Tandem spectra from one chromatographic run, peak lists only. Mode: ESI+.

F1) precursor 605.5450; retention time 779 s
247.2139 52
265.2206 246
267.2400 105
321.2400 56
341.2964 26
531.4951 45
549.4440 23
587.4396 109
588.3447 71
605.5403 999

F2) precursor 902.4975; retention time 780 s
527.2802 178
642.6468 256
717.5420 183
782.7358 190
817.6182 348
846.4154 291
866.6185 372
867.3583 399
884.3907 999
885.4356 599

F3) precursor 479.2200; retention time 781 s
227.0732 128
228.0929 132
283.1415 98
405.1496 107
409.2477 100
423.2009 239
461.1478 999
462.1721 593
470.8710 103
479.2247 474

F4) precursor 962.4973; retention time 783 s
209.0402 65
493.2576 846
494.2194 34
737.5034 27
777.4119 999
778.1427 36
927.5358 74
944.5078 67
945.4748 346

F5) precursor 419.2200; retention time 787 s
135.0271 462
285.0862 141
345.2003 87
349.2345 105
363.1486 144
383.1744 158
384.3177 157
385.2899 95
401.2178 262
402.2953 999

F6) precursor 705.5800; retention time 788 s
184.0051 999
184.9947 25
291.1946 32
645.3079 43
670.3772 32
687.4422 159
688.3979 135

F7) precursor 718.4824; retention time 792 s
183.9813 999
418.2343 85
577.6057 655
609.9943 80
664.9291 82
673.7485 200
674.5280 88
700.4770 189
701.4717 778
709.9141 441

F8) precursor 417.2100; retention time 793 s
119.0707 999
120.0743 711
121.0825 188
127.0105 76
279.1110 79
296.1112 184
297.1208 246
371.2333 86
398.2919 147
399.2644 154

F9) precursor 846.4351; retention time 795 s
142.0861 276
184.0725 532
206.8607 260
283.1912 292
305.2770 276
317.8327 254
406.9468 254
661.6068 999
667.9487 317
748.8140 249

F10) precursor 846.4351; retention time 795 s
304.2913 56
531.2866 50
659.6080 38
660.8218 85
661.5966 999
662.2681 51
793.1751 35
811.4342 140
828.4888 112
829.4139 151

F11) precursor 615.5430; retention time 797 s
256.2615 28
286.2720 37
296.2737 8
304.2828 19
329.2820 31
330.2787 119
356.2939 15
433.3416 14
479.2369 23
615.5443 999

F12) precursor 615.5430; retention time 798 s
286.2146 150
304.2288 122
312.2375 333
433.3207 229
479.2450 999
480.2466 160
555.3922 104
585.2252 124
597.2297 205
598.2980 537

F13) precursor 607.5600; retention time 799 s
352.1630 122
353.1532 193
547.3395 89
551.3098 159
561.2502 104
572.3308 242
577.4333 168
589.2776 408
590.3546 999
591.3101 91

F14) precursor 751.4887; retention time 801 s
364.2310 68
365.2462 49
388.2318 34
390.2338 47
391.2346 41
691.4646 999
716.4741 28
721.2072 143
733.4979 84
734.4964 949

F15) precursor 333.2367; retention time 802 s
233.1102 642
249.2204 115
263.1459 404
277.1210 157
287.1891 126
297.1998 106
303.1879 134
305.1965 140
315.2045 999
316.1927 103

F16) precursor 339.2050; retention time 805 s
239.0751 136
253.0742 30
269.0861 64
277.1282 92
279.1223 49
283.1022 999
295.1268 197
303.1811 78
320.2260 25
321.1724 187

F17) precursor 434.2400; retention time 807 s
300.0954 84
323.0678 127
363.2178 796
364.2178 476
378.1443 102
391.3120 148
392.2060 100
399.1878 85
416.2108 406
417.2058 999

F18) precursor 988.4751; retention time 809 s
209.0652 44
493.2430 750
519.2980 655
569.3375 47
737.3392 140
803.3932 611
928.7008 369
953.5913 38
970.5274 94
971.5620 999

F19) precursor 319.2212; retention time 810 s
221.0994 162
237.0905 22
249.0995 999
263.0900 62
273.1721 29
291.1689 120
301.1433 192

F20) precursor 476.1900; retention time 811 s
119.0350 253
353.1784 474
367.1728 320
371.1930 999
417.1698 142
420.2103 305
430.1777 283
458.3196 455
459.2376 882
467.2480 128

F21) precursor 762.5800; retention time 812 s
183.9814 619
184.9678 206
186.0070 73
378.3585 27
577.5365 999
621.5621 33
719.5143 36
727.1535 53
744.3188 67
745.4591 155

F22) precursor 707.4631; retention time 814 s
184.0166 64
647.4350 849
648.1111 36
677.3103 124
689.4700 41
690.4562 999

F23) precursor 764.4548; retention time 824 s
156.9460 195
270.9969 424
384.9835 118
499.2697 39
579.4382 46
623.4896 108
687.3226 39
704.4639 143
729.3168 999
747.4695 358

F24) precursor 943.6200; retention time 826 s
121.0638 126
131.0685 132
133.0848 999
134.0888 144
149.0945 115
177.1109 134
247.2034 399
248.2064 203
291.2294 329
292.2316 173

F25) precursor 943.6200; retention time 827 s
882.7157 103
883.5952 848
884.3491 34
926.5820 999

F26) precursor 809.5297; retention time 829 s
121.0638 137
131.0692 129
133.0848 999
147.0792 93
165.0895 162
175.0947 99
177.1107 220
184.0719 855
247.2035 440
291.2295 722

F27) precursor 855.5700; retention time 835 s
793.5973 35
794.5925 167
795.5602 989
837.5869 668
838.5489 999
839.5953 21

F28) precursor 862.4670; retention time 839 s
651.6088 21
677.5764 117
726.4918 33
764.6469 26
775.5284 66
827.4315 999
844.3989 70
845.5090 130

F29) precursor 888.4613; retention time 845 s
282.9612 33
419.2137 98
493.2506 999
569.2975 82
628.6154 33
703.3566 383
737.2969 310
777.3727 732
870.4189 42
871.5081 152

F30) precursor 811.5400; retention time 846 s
749.5562 25
750.6036 124
751.5222 704
752.2181 27
793.5695 556
794.5003 999
795.2097 37

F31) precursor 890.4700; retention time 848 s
493.2557 406
494.2394 812
495.2600 570
704.4042 210
705.4075 534
739.3583 362
778.3531 234
779.4351 999
855.4344 196
873.4580 407

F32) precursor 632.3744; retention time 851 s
219.0316 56
259.1240 170
393.1309 58
503.1753 89
541.2616 455
559.2349 284
572.3705 109
597.3528 216
614.4186 98
615.3937 999

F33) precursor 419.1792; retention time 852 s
135.0149 794
317.1866 174
345.1902 281
348.2204 167
349.2389 805
363.1761 532
373.2441 164
383.1826 746
401.2392 999
402.2847 283

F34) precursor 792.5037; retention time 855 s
184.0281 37
606.6429 32
607.5979 156
651.5664 165
705.4871 30
749.5123 999
750.1149 36

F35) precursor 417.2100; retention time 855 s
119.0466 999
120.0411 698
121.0550 192
127.0039 80
157.0325 63
279.0671 81
296.0970 175
297.0930 254
347.2064 143
399.2298 158

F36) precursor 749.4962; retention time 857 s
291.1701 478
309.1386 175
335.2020 299
353.1863 178
364.2251 166
623.3683 238
661.4610 343
705.4941 482
706.4877 999
731.4401 177

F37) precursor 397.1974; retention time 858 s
119.0516 468
133.0452 65
135.0249 52
171.0893 58
173.0056 57
199.0818 163
207.0625 115
217.0571 130
245.0946 48
263.1007 999

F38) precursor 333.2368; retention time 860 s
233.1058 100
249.1134 51
263.0977 999
277.1427 84
287.1765 49
297.2722 45
303.1981 130
305.2407 54
314.2098 121
315.1707 442

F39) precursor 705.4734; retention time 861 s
121.0638 211
131.0692 80
133.0848 883
147.0792 146
149.0949 87
165.0895 159
177.1106 120
184.0719 999
247.2035 532
291.2295 508

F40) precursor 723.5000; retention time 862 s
121.0637 160
133.0848 999
134.0881 214
147.0791 110
165.0894 163
177.1105 159
247.2035 322
248.2068 278
291.2294 432
292.2325 464

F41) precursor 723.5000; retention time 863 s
662.5666 43
663.5074 339
705.6834 123
706.4921 999
707.2534 39

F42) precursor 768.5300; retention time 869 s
627.5634 90
707.5327 31
708.4929 113
750.5493 224
751.5016 999
752.2150 37

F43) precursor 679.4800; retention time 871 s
618.5190 35
619.4667 183
661.6537 321
662.4531 999
663.0850 44

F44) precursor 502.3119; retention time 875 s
361.2469 343
415.2125 60
431.3749 55
446.2198 46
467.3051 55
472.0684 88
484.3081 236
485.3384 999
493.6887 397
494.3876 42

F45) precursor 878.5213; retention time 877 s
229.0632 76
270.9716 687
385.2388 179
457.2880 54
499.1682 150
613.1589 85
801.3783 93
843.4068 999
860.4592 87
861.5270 271

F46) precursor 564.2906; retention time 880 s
324.2364 41
413.1743 495
477.3111 52
491.2917 55
508.2673 60
529.3682 90
534.2951 68
541.5197 38
546.3203 361
547.2664 999

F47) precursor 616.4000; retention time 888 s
133.0636 424
133.0847 999
135.0792 868
136.0825 431
173.0943 361
247.2036 465
285.1462 356
286.1495 558
291.2292 754
599.2854 339

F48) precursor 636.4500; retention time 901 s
90.0624 277
121.0638 395
133.0848 999
134.0881 306
165.0894 231
247.2037 456
248.2069 437
249.2100 220
291.2295 298
292.2328 380

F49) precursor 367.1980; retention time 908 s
233.1493 190
261.1441 727
269.1258 182
279.1545 32
297.1206 999
303.2271 140
315.1311 38
331.2216 799
339.2036 64
367.1978 489

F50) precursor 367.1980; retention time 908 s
297.1264 999
311.1559 43
331.2014 932
331.8613 50
339.1889 59
348.2666 93
349.2449 160
350.2392 26

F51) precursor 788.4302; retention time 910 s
183.9888 225
393.1859 39
419.1808 81
603.5372 214
619.3219 37
659.3544 24
677.3652 356
753.3806 999
754.1786 32

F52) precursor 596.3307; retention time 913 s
124.9989 38
184.0720 999

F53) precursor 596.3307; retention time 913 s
183.9905 999
579.3150 21

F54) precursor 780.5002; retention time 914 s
235.0667 158
279.0858 72
291.2028 205
335.2172 110
637.3696 46
719.5528 57
720.5345 472
762.6391 61
763.5134 999
764.1690 41

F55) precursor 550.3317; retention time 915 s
265.1345 192
506.2570 53
507.2662 357
532.3312 107
533.3671 999
541.5980 211

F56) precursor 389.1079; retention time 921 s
297.0718 317
315.1488 177
333.1389 639
343.1772 276
351.1762 322
352.2279 216
353.2031 582
370.2429 343
371.2166 999
372.1452 242

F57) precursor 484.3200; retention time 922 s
121.0638 999
133.0848 557
139.0741 167
147.0789 135
165.0896 518
209.1157 116
225.1101 516
247.2035 277
249.1431 105
291.2300 190

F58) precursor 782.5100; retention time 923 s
183.9882 123
235.0201 186
291.1679 203
292.1701 203
335.1776 88
336.1666 93
722.5192 89
723.5095 440
764.5006 439
765.5161 999

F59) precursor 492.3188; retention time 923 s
133.0846 80
324.1054 69
362.1578 84
380.1673 197
418.2190 106
421.3228 67
422.3229 93
455.3445 240
456.3481 222
492.3232 999

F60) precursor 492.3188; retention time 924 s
419.2630 34
421.2945 82
422.2724 40
436.2247 129
455.3489 37
456.3382 60
474.3521 177
475.3011 999
476.0655 35
483.8607 209

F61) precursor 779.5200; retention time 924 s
235.0172 134
279.0813 53
291.1901 156
335.1987 77
637.3367 53
716.5297 62
719.5081 999
761.6253 38
762.5004 779
763.4373 311

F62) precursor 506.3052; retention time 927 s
265.1925 25
325.0172 11
407.1835 23
408.2399 10
469.2985 8
471.2754 8
487.3310 7
488.3867 47
489.3115 315
506.3104 999

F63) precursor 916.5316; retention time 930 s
239.0144 97
247.1499 114
283.0298 485
289.1828 73
291.1695 491
317.2061 72
327.0349 155
335.1948 277
773.4498 100
899.5343 999

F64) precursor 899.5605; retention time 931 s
296.1512 213
484.3567 242
528.3764 441
572.4014 409
616.4446 344
660.4722 425
748.5295 999
764.5334 215
792.5791 240
808.5461 572

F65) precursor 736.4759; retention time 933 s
191.0401 43
235.0616 195
247.1655 71
279.0747 93
291.1866 275
323.1139 48
335.1922 136
593.3167 89
676.4700 117
719.4672 999

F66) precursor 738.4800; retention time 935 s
235.0417 118
236.0608 74
291.1715 117
292.1709 137
293.1672 71
335.2245 58
336.2318 75
595.3098 65
720.5001 151
721.4844 999

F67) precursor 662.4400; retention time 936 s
205.0358 62
291.2045 199
335.2200 154
491.2982 194
550.3591 156
551.3392 462
617.4669 999
618.4429 91
644.4795 74
645.4271 200

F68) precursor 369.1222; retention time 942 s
119.0471 30
167.0488 21
297.1333 20
298.0964 55
299.1142 152
313.1506 123
327.1241 26
331.1965 23
351.2154 90
369.1183 999

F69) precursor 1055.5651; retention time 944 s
361.2425 242
413.2698 421
502.2930 666
554.2887 999

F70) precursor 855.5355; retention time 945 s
296.1534 242
471.3144 224
484.3441 398
528.3955 498
572.4297 345
616.4284 422
704.5040 999
720.4960 229
721.4443 227
764.5173 591

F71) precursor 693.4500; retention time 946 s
235.0506 140
236.0688 61
279.0803 58
291.1864 129
292.1870 141
335.2306 70
336.2228 94
550.2962 91
675.5547 81
676.4564 999

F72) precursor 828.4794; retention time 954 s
194.9907 107
238.9815 122
247.1525 165
283.0293 595
291.1751 614
317.2096 110
327.0506 193
335.2032 321
685.2844 207
811.4571 999

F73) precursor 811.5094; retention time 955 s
296.1469 378
340.2144 295
440.3329 278
471.3186 269
484.3611 529
515.3330 290
528.3931 425
572.4284 448
660.4704 999
720.5118 579

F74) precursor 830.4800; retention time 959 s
247.1511 158
283.0345 256
285.0538 478
291.1964 712
292.2025 218
329.0741 173
335.2378 366
687.3427 227
812.4973 681
813.4943 999

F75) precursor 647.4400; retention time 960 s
235.0509 220
247.1530 63
279.0716 101
291.1807 348
335.2039 207
505.2671 237
587.4208 494
629.7544 56
630.4281 908
631.4097 999

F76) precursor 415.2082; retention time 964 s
91.0467 28
119.0388 999
126.9645 75
132.9808 55
247.0259 30
277.0478 70
279.0896 37
295.0602 281
397.1394 35
398.2613 106

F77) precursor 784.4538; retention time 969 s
194.9652 116
238.9958 121
247.1501 187
283.0283 653
291.1619 718
327.0393 220
335.2019 398
371.0569 102
641.3063 285
767.4188 999

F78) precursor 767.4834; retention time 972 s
296.1965 477
340.2389 340
384.2805 261
440.3522 511
471.3325 390
484.3916 440
528.4073 567
616.4865 999
676.5035 539
750.5262 285

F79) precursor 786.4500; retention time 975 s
121.0638 89
147.0789 82
151.0143 260
152.0177 69
153.0114 999
165.0894 102
184.0719 838
197.0374 63
247.2035 233
291.2295 301

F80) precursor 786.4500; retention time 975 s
184.0214 402
247.1509 144
283.0642 123
285.0512 509
291.1877 630
329.1394 195
335.2322 318
643.3154 284
768.4826 187
769.4330 999

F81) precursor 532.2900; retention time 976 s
359.1723 37
360.1858 68
389.2679 230
390.2587 423
391.2559 999
485.3248 23
486.3376 260
487.3393 73
514.3335 26
515.3115 34

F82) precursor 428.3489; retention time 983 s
210.1948 129
242.9761 118
299.0101 762
341.0079 140
355.0219 999
382.2290 161
397.2965 257
410.2746 488
411.2498 421
420.0000 176

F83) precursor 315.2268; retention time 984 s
117.0320 999
133.0341 450
165.0292 535
177.0354 154
187.0725 167
193.0339 166
209.0406 759
227.0621 141
245.0836 263
297.1351 428

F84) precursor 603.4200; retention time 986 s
209.0848 28
235.0924 77
247.1921 24
279.0967 47
291.2171 93
335.2253 90
461.2057 167
543.4036 282
586.3864 999
587.3744 211

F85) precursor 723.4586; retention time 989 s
296.1800 558
340.2000 423
427.3155 261
440.3232 447
471.3324 433
484.3635 564
515.3025 379
572.4272 999
632.4689 510
706.4720 455

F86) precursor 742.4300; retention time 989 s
121.0639 228
133.0848 51
147.0792 118
151.0144 275
152.0176 67
153.0113 999
165.0897 101
184.0718 60
247.2035 349
291.2295 202

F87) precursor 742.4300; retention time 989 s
247.1607 167
283.0403 182
285.0462 494
291.1879 711
292.1805 193
329.0697 168
335.1959 381
599.2802 363
724.4459 443
725.4058 999

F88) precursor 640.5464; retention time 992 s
200.1997 92
244.2351 672
419.2745 35
441.3073 54
553.2366 49
584.2557 83
605.4744 33
622.4441 144
623.3193 999
624.3002 160

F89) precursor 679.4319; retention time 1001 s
296.1570 444
340.1901 254
427.2932 242
440.2963 420
471.2706 290
515.3014 291
528.3832 711
531.3080 272
588.4133 294
662.4464 999

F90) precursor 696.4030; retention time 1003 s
150.9316 327
194.9633 105
238.9931 123
247.1409 150
283.0241 621
291.1793 713
327.0384 229
335.2034 381
553.2315 654
679.3829 999

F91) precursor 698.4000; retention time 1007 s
109.0220 40
121.0639 133
133.0848 58
147.0794 69
151.0144 187
153.0114 999
165.0898 139
197.0372 69
247.2038 221
291.2296 310

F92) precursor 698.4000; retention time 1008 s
152.9466 272
196.9914 85
247.1930 120
285.0399 429
291.1863 554
329.0853 132
335.2206 286
373.1050 82
555.2383 509
681.4091 999

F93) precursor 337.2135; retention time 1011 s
281.1493 999
281.1767 155
319.2034 27

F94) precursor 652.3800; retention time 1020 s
121.0638 136
147.0793 63
151.0144 999
151.0508 53
165.0896 154
184.0719 136
195.0403 59
209.1155 51
247.2036 196
291.2295 263

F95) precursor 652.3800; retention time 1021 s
150.9337 386
209.0074 145
238.9737 107
259.0916 115
282.9945 490
291.1546 532
327.0142 209
335.1774 352
509.1601 999
635.3439 885

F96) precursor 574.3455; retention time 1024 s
184.0028 999
291.1808 30
359.1588 23
485.3277 893
486.2191 25
529.3588 44
539.3589 57
556.3296 55
557.3805 205
574.3462 34

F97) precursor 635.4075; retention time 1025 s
296.1773 452
340.2132 398
427.3121 270
441.3230 342
471.3121 619
484.3626 887
544.3764 285
559.3402 296
617.4191 831
618.4040 999

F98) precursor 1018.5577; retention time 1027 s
265.1676 153
493.2669 461
549.3552 646
609.3654 58
777.4273 999
833.5465 970
927.4785 57
983.6051 81
1000.6050 302
1001.5540 448

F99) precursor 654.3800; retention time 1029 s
121.0639 183
147.0792 89
151.0144 447
152.0178 105
153.0114 999
165.0896 180
233.1517 114
247.2037 234
259.1674 135
291.2296 333

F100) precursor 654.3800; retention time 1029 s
150.9418 186
152.9601 357
285.0610 478
291.1892 562
329.1035 181
335.2310 410
510.2341 316
511.2255 994
636.3379 428
637.3828 999

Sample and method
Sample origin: Homo sapiens
Instrument: LTQ Orbitrap Velos
Preparation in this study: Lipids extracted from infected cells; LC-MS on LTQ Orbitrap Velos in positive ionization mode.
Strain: 2B4
Dose: MOI 5
Time: 12 h post-infection
Method: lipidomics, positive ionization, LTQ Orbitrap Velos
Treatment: icSARS-CoV delta ORF6 mutant infection
Material: cells
Project: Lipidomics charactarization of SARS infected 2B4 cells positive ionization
